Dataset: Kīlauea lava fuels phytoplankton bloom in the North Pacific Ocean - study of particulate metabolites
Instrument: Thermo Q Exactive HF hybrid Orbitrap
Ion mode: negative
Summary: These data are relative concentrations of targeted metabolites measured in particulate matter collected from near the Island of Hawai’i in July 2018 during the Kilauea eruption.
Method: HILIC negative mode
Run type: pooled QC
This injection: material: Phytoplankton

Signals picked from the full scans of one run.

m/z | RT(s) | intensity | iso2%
393.278 | 631 | 1.9e4 | -
329.125 | 631 | 1.8e4 | -
60.957 | 631 | 1.7e4 | -
124.014 | 632 | 4.1e4 | -
98.024 | 632 | 2.2e4 | -
74.939 | 632 | 1.4e5 | -
283.131 | 632 | 8.6e4 | -
115.003 | 633 | 1.3e5 | -
168.018 | 633 | 7.0e4 | -
71.013 | 633 | 4.9e4 | -
188.092 | 633 | 2.2e4 | -
111.019 | 633 | 2.1e4 | -
327.120 | 634 | 2.8e5 | -
191.056 | 634 | 3.1e4 | -
641.665 | 634 | 2.5e4 | -
245.115 | 634 | 2.1e4 | -
61.036 | 634 | 1.9e4 | -
265.120 | 635 | 5.4e4 | -
61.001 | 635 | 4.9e4 | -
152.856 | 635 | 4.6e4 | -
167.013 | 636 | 1.8e5 | -
595.499 | 636 | 2.3e4 | -
82.953 | 636 | 1.5e4 | -
517.991 | 637 | 3.8e4 | -
623.998 | 637 | 3.7e4 | -
127.896 | 637 | 3.2e4 | -
588.662 | 637 | 2.1e4 | -
570.994 | 637 | 2.0e4 | -
130.956 | 637 | 1.7e4 | -
266.905 | 637 | 1.6e4 | -
338.966 | 638 | 1.6e5 | 91
302.990 | 638 | 1.2e5 | 45
260.078 | 638 | 7.3e4 | -
149.045 | 638 | 5.8e4 | -
398.910 | 638 | 2.5e4 | -
516.991 | 638 | 2.3e4 | -
146.966 | 638 | 1.7e4 | -
210.060 | 638 | 1.4e4 | -
160.061 | 639 | 5.3e4 | -
836.676 | 639 | 3.5e4 | -
